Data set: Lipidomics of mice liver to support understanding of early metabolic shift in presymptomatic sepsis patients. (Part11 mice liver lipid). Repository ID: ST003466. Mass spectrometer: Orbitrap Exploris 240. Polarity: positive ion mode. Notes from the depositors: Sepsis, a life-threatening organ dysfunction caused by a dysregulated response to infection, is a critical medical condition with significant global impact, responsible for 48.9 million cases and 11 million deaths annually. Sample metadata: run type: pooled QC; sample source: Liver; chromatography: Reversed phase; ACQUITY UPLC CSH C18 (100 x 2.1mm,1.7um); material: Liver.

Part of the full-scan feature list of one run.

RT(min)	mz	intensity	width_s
6.63	790.537	3.1e6	6
6.63	776.522	2.4e6	7
6.63	759.560	1.3e6	8
6.63	659.492	3.6e5	5
6.64	788.522	5.2e5	8
6.64	730.537	3.8e5	7
6.64	401.738	3.8e5	4
6.64	820.585	3.4e5	6
6.65	753.525	7.4e5	6
6.65	766.574	3.4e5	5
6.65	214.918	3.4e5	8
6.66	371.264	1.2e6	4
6.66	768.554	1.1e6	7
6.66	834.575	8.6e5	6
6.66	858.601	6.8e5	8
6.67	714.506	2.8e6	13
6.67	986.216	1.0e6	7
6.67	893.301	4.1e5	10
6.67	956.245	3.9e5	8
6.68	987.216	1.0e6	7
6.68	371.241	6.9e5	8
6.68	578.478	5.1e5	5
6.68	909.312	3.6e5	7
6.68	746.185	3.4e5	4
6.69	1000.269	1.8e6	8
6.69	941.229	1.2e6	11
6.70	865.230	7.0e5	4
6.70	716.513	6.2e5	7
6.71	725.557	2.7e6	5
6.71	706.584	1.9e6	10
6.71	962.529	1.0e6	4
6.71	864.228	7.9e5	5
6.71	958.510	6.9e5	5
6.71	990.523	6.1e5	4
6.72	929.592	8.9e5	7
6.72	874.538	5.4e5	3
6.73	836.198	4.6e6	8
6.73	1255.331	2.4e6	9
6.73	859.538	1.5e6	9
6.73	715.511	1.5e6	14
6.75	891.524	1.9e6	11
6.75	423.264	1.3e6	8
6.75	893.188	7.8e5	5
6.75	628.192	6.0e5	8
6.76	1220.339	3.3e6	8
6.76	1278.326	8.3e5	6
6.77	1228.826	3.8e6	8
6.77	203.086	2.8e6	7
6.77	1231.331	2.1e6	8
6.77	520.225	1.6e6	5
6.77	1262.318	1.4e6	6
6.77	1256.334	1.1e6	10
6.77	1269.321	9.7e5	9
6.77	801.162	9.4e5	6
6.77	1244.330	8.0e5	5
6.77	893.533	6.8e5	10
6.78	640.232	3.2e6	6
6.78	201.646	3.0e6	7
6.78	817.558	2.7e6	8
6.78	201.639	1.5e6	8
6.78	879.656	1.1e6	10
6.78	1240.320	8.1e5	7
6.78	1263.823	7.7e5	9
6.79	1263.320	1.7e6	8
6.79	1095.736	1.3e6	5
6.79	861.547	7.8e5	7
6.79	762.504	7.6e5	16
6.79	227.451	7.4e5	8
6.79	965.542	6.0e5	6
6.80	1231.835	2.9e6	8
6.80	928.591	1.7e6	8
6.80	860.037	1.3e6	9
6.80	201.768	9.9e5	8
6.80	1296.810	9.2e5	8
6.80	1222.846	9.1e5	7
6.81	818.058	3.3e6	8
6.81	890.523	3.2e6	12
6.81	1228.323	2.3e6	7
6.81	422.762	2.2e6	9
6.81	1270.313	1.1e6	9
6.81	892.533	9.1e5	6
6.81	1271.812	8.0e5	4
6.81	886.512	6.3e5	6
6.82	829.055	2.5e6	10
6.82	1254.329	2.0e6	7
6.82	913.527	6.8e5	8
6.83	910.218	2.3e6	14
6.83	1255.834	1.8e6	9
6.84	896.539	2.2e6	12
6.84	926.520	6.6e5	5
6.85	706.539	4.3e6	7
6.85	962.530	1.1e6	5
6.85	864.623	7.4e5	8
6.85	958.512	7.2e5	8
6.85	991.529	5.9e5	3
6.87	812.322	1.8e6	5
6.87	968.258	1.5e6	9
6.87	888.515	4.7e5	4
6.87	758.561	3.6e5	7
6.88	1165.138	8.6e5	7
6.88	954.244	8.0e5	6
6.88	820.587	4.2e5	3
6.89	940.228	2.2e6	7
6.89	933.127	5.8e5	5
6.89	918.149	3.8e5	5
6.89	728.521	3.4e5	10
6.89	951.178	3.2e5	10
6.90	1166.136	1.2e6	6
6.90	1222.198	3.5e5	4
6.91	1164.137	9.6e5	7
6.91	956.244	5.6e5	5
6.92	760.201	1.9e6	7
6.92	730.245	7.2e5	11
6.92	881.283	4.4e5	16
6.92	1193.166	3.4e5	4
6.93	1014.247	8.0e5	10
6.93	788.232	5.2e5	5
6.93	789.234	4.5e5	5
6.95	938.251	5.4e5	7
6.95	875.179	4.4e5	7
6.96	986.216	2.3e6	11
6.96	1042.277	6.3e5	9
6.96	1016.541	4.1e5	9
6.97	738.647	4.6e6	8
6.97	1000.268	1.0e6	9
6.97	1074.287	5.8e5	13
6.97	984.527	3.7e5	8
6.97	760.629	3.5e5	8
6.97	795.574	3.3e5	8
6.98	916.537	9.0e5	9
6.98	939.544	3.8e5	8
6.98	966.280	3.5e5	6
6.98	892.299	3.5e5	16
7.00	764.522	9.0e5	9
7.00	858.526	8.8e5	8
7.00	1043.278	6.6e5	11
7.00	988.547	4.6e5	8
7.00	890.638	4.4e5	7
7.00	851.559	4.1e5	5
7.00	880.505	3.2e5	6
7.01	870.541	2.7e6	7
7.01	224.128	1.1e6	45
7.01	922.556	6.0e5	9
7.01	855.069	4.2e5	5
7.01	790.538	4.2e5	9
7.01	435.770	4.2e5	10
7.02	686.219	3.6e6	10
7.02	793.594	3.3e5	7
7.03	752.522	4.8e5	11
7.03	874.491	4.6e5	8
7.05	792.593	5.5e5	8
7.06	878.284	1.1e6	20
7.06	689.218	8.2e5	11
7.06	714.507	6.1e5	8
7.06	804.266	4.9e5	18
7.06	371.240	4.5e5	21
7.06	748.184	4.5e5	11
7.06	714.251	3.7e5	7
7.08	779.232	6.5e5	25
7.09	1060.231	4.4e5	7
7.11	288.922	3.3e5	9
7.12	282.905	4.0e5	19
7.13	445.120	7.9e5	9
7.13	628.194	5.7e5	24
7.13	1062.230	4.8e5	9
7.13	214.918	3.2e5	11
7.13	816.508	3.1e5	5
7.14	800.322	4.6e6	7
7.14	765.193	1.5e6	7
7.14	359.029	1.2e6	7
7.14	355.070	1.0e6	7
7.14	729.235	4.5e5	6
7.14	770.277	4.2e5	6
7.15	429.089	1.3e6	7
7.15	785.285	1.0e6	7
7.15	758.277	8.7e5	7
7.15	268.978	4.2e5	6
7.15	285.010	3.9e5	4
7.16	786.310	3.7e6	7
7.16	651.146	7.2e5	6
7.16	892.262	5.1e5	5
7.16	225.043	4.1e5	5
7.16	684.204	3.6e5	7
7.17	801.324	3.4e6	7
7.17	836.199	2.2e6	10
7.17	771.274	1.2e6	7
7.17	865.232	9.2e5	7
7.17	299.062	8.2e5	8
7.17	817.265	6.5e5	5
7.17	519.138	4.9e5	6
7.17	749.215	4.8e5	5
7.17	820.280	4.8e5	10
7.17	446.121	3.6e5	7
7.17	372.102	3.1e5	10
7.18	790.248	3.7e6	7
7.18	864.232	9.0e5	7
7.18	816.264	7.7e5	4
7.18	818.280	6.9e5	20
7.18	300.145	5.0e5	23
7.18	907.313	4.6e5	16
7.19	925.515	1.5e6	5
7.19	297.083	3.9e5	21
7.20	792.552	2.9e6	7
7.20	909.545	2.7e6	7
7.20	754.535	2.4e6	7
7.20	910.218	8.8e5	5
7.20	770.511	6.4e5	3
7.20	993.497	4.3e5	4
7.21	866.526	1.0e6	3
7.21	819.276	4.7e5	7
7.22	912.213	7.9e5	5
7.24	855.662	9.5e5	3
7.25	930.609	3.2e6	6
7.25	540.162	6.6e5	3
7.26	860.608	1.7e6	9
7.27	905.550	6.3e5	6
7.28	793.561	2.7e6	8
7.28	740.523	1.8e6	7
7.28	822.527	1.5e6	14
7.28	766.575	1.2e6	7
7.29	792.519	2.0e6	7
7.29	801.544	1.7e6	8
7.29	623.503	1.6e6	9
7.30	203.086	3.8e6	7
7.30	787.509	3.0e6	12
7.30	837.611	1.9e6	9
7.30	863.291	1.3e6	7
7.30	1183.299	1.3e6	9
7.31	410.762	1.5e6	11
7.32	862.289	1.4e6	5
7.32	1184.832	1.4e6	8
7.32	227.451	1.1e6	8
7.34	802.474	1.9e6	10
7.34	704.525	1.6e6	13
7.34	788.514	1.1e6	6
7.36	728.523	7.9e5	5
7.36	867.524	7.3e5	5
7.37	823.532	7.5e5	4
7.38	818.569	1.1e6	6
7.38	748.527	7.0e5	4
7.39	805.051	7.3e5	5
7.39	987.218	4.5e5	4
7.39	866.633	3.9e5	7
7.40	872.538	8.3e5	6
7.40	938.531	5.8e5	3
7.40	889.528	5.0e5	5
7.40	862.508	3.6e5	3
7.41	224.128	1.1e6	10
7.41	818.061	5.1e5	6
7.41	986.219	4.3e5	6
7.42	828.554	5.0e5	6
7.42	704.213	5.0e5	7
7.43	703.214	5.9e5	9
7.43	371.241	3.7e5	5
7.45	898.553	4.6e5	5
7.46	857.185	4.2e6	5
7.46	873.160	4.0e6	5
7.46	846.540	3.5e6	9
7.46	788.233	1.1e6	5
7.46	867.239	8.3e5	3
7.46	915.542	4.4e5	4
7.46	746.187	3.2e5	5
7.47	878.243	2.0e6	7
7.47	864.230	1.4e6	5
7.47	730.536	3.7e5	7
7.49	705.591	4.2e6	7
7.49	879.243	1.9e6	6
7.49	702.215	7.8e5	10
7.49	801.162	6.4e5	5
7.49	355.070	4.7e5	5
7.49	828.489	4.6e5	5
7.49	518.493	4.4e5	3
7.49	881.674	3.7e5	5
7.49	557.456	3.5e5	5
7.50	766.561	2.1e6	7
7.50	820.265	8.2e5	5
7.50	371.101	7.8e5	8
7.50	802.163	7.7e5	4
7.50	893.259	6.6e5	4
7.50	834.219	5.2e5	5
7.50	202.400	4.4e5	3
7.51	603.533	7.7e5	3
7.51	202.149	6.6e5	7
7.52	880.590	3.4e6	7
7.52	536.504	1.0e6	5
7.53	577.519	1.2e6	9
7.53	848.545	1.1e6	7
7.55	1172.819	1.2e6	4
7.56	1173.843	1.8e6	5
7.56	881.594	1.7e6	9
7.56	700.575	1.7e6	6
7.57	1149.841	2.4e6	9
7.58	842.521	3.3e6	14
7.58	398.762	3.2e6	10
7.58	831.654	1.3e6	11
7.58	811.541	1.2e6	12
7.59	203.086	4.7e6	11
7.59	770.563	3.5e6	8
7.59	227.450	1.5e6	8
7.61	1159.336	2.8e6	10
7.62	1156.321	4.2e6	9
7.62	790.576	1.9e6	5
7.62	686.180	1.4e6	7
7.63	815.553	2.0e6	3
7.63	803.248	1.7e6	7
7.63	1158.829	1.1e6	5
7.64	1148.337	4.8e6	8
7.64	835.604	4.4e6	12
7.64	1190.822	2.2e6	5
7.64	1198.812	1.4e6	4
7.64	1191.322	1.3e6	5
7.65	769.556	4.9e6	11
7.65	1160.338	2.6e6	10
7.66	818.276	2.6e6	8
7.66	1160.835	1.5e6	7
7.66	849.546	1.2e6	5
7.66	746.256	1.2e6	10
7.67	781.231	2.6e6	7
7.67	910.511	9.5e5	5
7.68	802.245	2.3e6	4
7.68	819.283	2.2e6	8
7.68	781.055	2.1e6	13
7.68	1182.333	1.6e6	5
7.68	1190.322	8.5e5	3
7.68	1173.346	7.6e5	3
7.68	482.406	4.0e5	5
7.69	848.542	2.1e6	8
7.69	797.161	1.8e6	5
7.69	745.260	1.6e6	8
7.69	782.187	1.2e6	6
7.69	1197.819	1.1e6	3
7.69	690.510	1.1e6	6
7.69	762.198	9.1e5	3
7.69	838.511	7.6e5	5
7.69	862.287	4.8e5	3
7.70	781.187	1.5e6	7
7.70	224.128	1.0e6	21
7.70	793.555	9.4e5	12
7.70	865.531	7.9e5	7
7.70	942.532	6.5e5	8
7.71	791.054	6.4e5	5
7.71	526.432	3.4e5	12
7.73	914.528	1.2e6	5
7.73	853.251	1.0e6	5
7.73	1196.337	6.1e5	5
7.73	831.568	4.8e5	12
7.74	794.062	7.8e5	10
7.75	1001.268	6.4e5	7
7.76	866.525	3.6e5	7
7.77	688.215	1.5e6	9
7.77	1208.845	4.5e5	5
7.77	941.547	4.4e5	5
7.78	686.219	2.7e6	12
7.78	706.228	1.4e6	7
7.78	732.555	1.1e6	12
7.78	804.556	1.1e6	15
7.78	830.566	8.2e5	16
7.78	783.071	4.8e5	10
7.78	372.102	4.2e5	11
7.79	742.280	1.1e6	8
7.79	411.770	7.5e5	8
7.79	717.588	7.1e5	9
7.79	896.273	5.0e5	10
7.79	446.121	4.5e5	5
7.79	858.545	3.6e5	7
7.80	788.544	8.5e5	7
7.80	223.064	6.4e5	5
7.80	714.250	5.7e5	7
7.80	864.525	5.6e5	12
7.80	837.611	5.1e5	11
7.80	1075.289	4.0e5	7
7.80	796.570	3.6e5	5
7.80	557.457	3.2e5	10
7.81	823.545	2.8e6	11
7.81	874.556	9.5e5	12
7.81	795.573	9.5e5	10
7.81	842.567	8.9e5	9
7.81	873.163	4.6e5	9
7.81	721.162	3.6e5	6
7.82	729.267	3.9e6	8
7.82	881.260	1.9e6	10
7.82	882.259	1.8e6	10
7.82	593.159	1.4e6	7
7.82	816.552	1.3e6	7
7.82	912.198	8.9e5	9
7.82	817.192	7.0e5	7
7.82	803.555	6.0e5	10
7.82	869.540	5.2e5	8
7.82	872.553	4.6e5	7
7.82	857.673	4.5e5	8
7.82	884.262	3.4e5	5
7.83	908.294	1.7e6	8
7.83	807.067	1.2e6	7
7.83	894.275	9.6e5	9
7.83	836.197	8.5e5	8
7.83	814.613	6.0e5	9
7.83	1151.791	5.5e5	5
7.83	1498.084	4.8e5	6
7.85	1480.039	4.1e6	7
7.85	856.583	6.2e5	9
